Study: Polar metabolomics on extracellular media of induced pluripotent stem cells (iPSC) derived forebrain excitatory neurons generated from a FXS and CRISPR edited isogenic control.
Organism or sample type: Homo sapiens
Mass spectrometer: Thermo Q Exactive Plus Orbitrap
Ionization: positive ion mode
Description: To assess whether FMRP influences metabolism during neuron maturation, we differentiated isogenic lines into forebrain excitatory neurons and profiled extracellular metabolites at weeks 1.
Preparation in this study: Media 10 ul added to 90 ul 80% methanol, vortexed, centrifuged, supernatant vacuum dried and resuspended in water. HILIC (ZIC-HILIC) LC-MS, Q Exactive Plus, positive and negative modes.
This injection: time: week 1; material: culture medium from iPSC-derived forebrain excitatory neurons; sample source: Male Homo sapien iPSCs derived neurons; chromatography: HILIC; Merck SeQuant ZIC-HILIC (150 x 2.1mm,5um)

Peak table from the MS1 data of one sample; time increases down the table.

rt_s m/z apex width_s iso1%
506 211.108 1.3e5 22 -
506 353.074 1.0e5 13 -
506 521.125 8.1e4 9 -
506 239.113 7.0e4 17 -
506 146.165 6.8e4 20 -
506 130.069 6.1e4 38 -
506 185.092 5.8e4 10 -
506 227.102 5.8e4 14 -
506 225.054 5.4e4 16 -
506 219.073 5.1e4 16 -
506 201.160 4.5e4 20 -
506 197.092 4.3e4 23 -
507 147.095 1.2e5 12 -
507 126.022 1.2e5 17 -
507 148.087 9.9e4 38 -
507 255.018 9.2e4 35 -
507 140.071 9.0e4 36 -
507 130.060 7.0e4 14 -
507 130.002 7.0e4 17 -
507 147.019 6.9e4 14 -
507 192.138 5.6e4 99 -
507 193.097 3.8e4 12 -
509 226.050 1.0e5 20 -
509 205.082 7.9e4 16 -
509 212.128 5.9e4 20 -
509 260.074 5.8e4 35 -
509 108.081 3.8e4 14 -
510 290.084 4.5e5 13 -
510 155.043 7.9e4 20 -
510 148.060 6.8e4 9 -
510 527.141 6.4e4 9 -
510 149.060 4.5e4 13 -
512 731.163 3.1e5 14 41
512 87.056 2.0e5 16 -
512 177.025 1.9e5 17 -
512 111.069 1.5e5 9 -
512 381.079 1.5e5 17 -
512 153.066 1.1e5 30 -
512 209.038 7.3e4 16 -
512 166.065 6.1e4 30 -
512 100.040 5.6e4 36 -
512 144.138 4.5e4 13 -
512 121.085 4.2e4 16 -
513 214.082 1.5e5 23 -
513 211.029 1.3e5 39 -
513 250.093 1.3e5 40 -
513 181.097 7.0e4 56 -
513 295.113 5.7e4 9 -
513 193.108 4.9e4 13 -
513 112.051 4.5e4 22 -
513 118.093 4.4e4 57 -
515 360.150 8.4e4 14 -
515 171.138 4.6e4 10 -
515 170.117 4.5e4 12 -
515 240.142 4.4e4 7 -
515 183.160 3.6e4 12 -
515 94.048 3.0e4 14 -
516 97.992 2.9e5 45 -
516 126.066 1.5e5 109 -
516 128.954 1.4e5 13 -
516 103.087 8.9e4 32 -
516 179.093 4.3e4 19 -
516 284.197 4.1e4 14 -
516 126.103 4.0e4 20 -
516 127.039 3.9e4 9 -
516 387.087 3.9e4 6 -
516 204.113 3.2e4 7 -
518 251.989 5.9e4 13 -
518 185.128 4.3e4 23 -
519 164.029 7.6e4 17 -
519 164.082 6.3e4 48 -
519 134.118 4.3e4 16 -
519 134.081 3.6e4 13 -
519 137.107 3.6e4 14 -
519 221.074 2.6e4 13 -
520 111.069 1.5e5 9 -
520 155.082 8.0e4 48 -
520 75.056 4.7e4 25 -
520 169.142 2.8e4 7 -
522 168.113 4.9e4 16 -
522 142.098 4.1e4 46 -
522 200.066 3.8e4 16 -
522 234.054 3.8e4 6 -
522 109.040 3.7e4 9 -
523 153.077 1.3e5 6 -
523 347.156 9.8e4 14 -
523 167.081 5.5e4 81 -
523 196.039 5.4e4 30 -
523 225.016 5.1e4 9 -
523 299.066 4.6e4 19 -
523 283.089 4.2e4 23 -
523 175.144 3.9e4 12 -
525 110.068 1.5e5 45 -
525 180.062 8.3e4 29 -
525 212.105 7.0e4 35 -
525 156.089 6.1e4 28 -
525 582.272 5.8e4 39 -
525 180.032 5.8e4 12 -
525 111.078 3.4e4 17 -
526 118.082 1.0e5 20 -
526 89.108 9.5e4 65 -
526 214.067 8.9e4 17 -
526 129.139 7.4e4 30 -
526 87.045 6.9e4 14 -
526 110.082 6.7e4 16 -
526 195.088 5.3e4 65 -
526 235.059 5.0e4 10 -
526 118.074 4.9e4 22 -
526 427.154 4.4e4 7 -
526 185.092 4.3e4 20 -
526 157.028 4.3e4 17 -
526 155.045 3.9e4 13 -
528 367.164 3.4e5 19 19
528 233.062 3.3e5 14 -
528 277.038 1.8e5 19 -
528 110.060 1.8e5 36 -
528 339.021 1.4e5 23 -
528 180.077 7.0e4 35 -
528 212.084 6.8e4 17 -
528 516.072 6.4e4 16 -
528 252.144 6.2e4 6 -
528 138.055 6.0e4 53 -
528 411.128 5.4e4 17 -
528 341.016 5.0e4 17 -
528 110.077 4.8e4 13 -
528 600.283 4.8e4 26 -
528 203.114 4.1e4 7 -
528 168.065 4.1e4 9 -
528 466.045 4.0e4 13 -
528 214.012 3.8e4 14 -
528 101.060 3.7e4 42 -
528 154.061 3.4e4 44 -
529 271.021 2.6e5 19 -
529 111.069 2.4e5 10 -
529 317.039 2.4e5 17 -
529 361.101 1.9e5 14 -
529 198.088 1.5e5 25 -
529 110.068 1.4e5 9 -
529 261.088 1.1e5 26 -
529 148.060 9.8e4 12 -
529 338.104 8.7e4 13 -
529 219.029 8.4e4 12 -
529 267.012 6.4e4 14 -
529 423.183 5.2e4 13 -
529 287.028 5.1e4 17 -
529 503.076 4.5e4 10 -
529 133.101 4.2e4 89 -
529 119.049 4.1e4 14 -
529 225.033 3.7e4 17 -
529 236.164 3.5e4 51 -
531 135.067 2.0e5 12 -
531 290.066 1.7e5 14 -
531 382.068 1.4e5 17 -
531 461.139 1.0e5 22 -
531 156.098 1.0e5 12 -
531 230.045 9.6e4 14 -
531 203.051 9.2e4 16 -
531 156.055 8.6e4 12 -
531 169.046 7.1e4 29 -
531 244.078 6.2e4 14 -
531 404.062 5.3e4 17 -
531 360.086 5.3e4 13 -
531 133.097 5.1e4 22 -
531 167.093 5.0e4 30 -
531 156.141 5.0e4 12 -
531 376.051 4.9e4 10 -
531 602.132 4.8e4 12 -
531 339.107 4.7e4 16 -
531 215.094 4.4e4 19 -
531 193.096 3.7e4 13 -
531 178.063 3.5e4 26 -
532 153.077 4.4e5 12 -
532 156.071 3.6e5 7 -
532 255.044 2.8e5 19 13
532 76.040 2.0e5 13 -
532 88.058 1.3e5 13 -
532 398.045 1.2e5 17 -
532 319.034 1.1e5 19 -
532 260.055 8.7e4 16 -
532 509.093 6.7e4 13 -
532 405.199 6.5e4 19 -
532 234.064 5.0e4 12 -
532 263.146 4.8e4 36 -
532 288.994 4.7e4 13 -
532 312.048 3.8e4 17 -
532 254.175 3.7e4 30 -
532 192.102 3.4e4 28 -
533 156.042 3.1e5 41 -
533 249.039 1.5e5 17 -
533 175.119 6.3e4 23 -
533 94.066 5.7e4 90 -
533 164.128 4.5e4 33 -
533 656.252 4.4e4 20 -
533 203.184 4.0e4 9 -
535 358.113 1.1e5 13 -
535 156.139 7.2e4 33 -
535 170.092 6.0e4 42 -
535 185.023 4.5e4 22 -
535 183.149 4.5e4 67 -
535 103.055 3.6e4 16 -
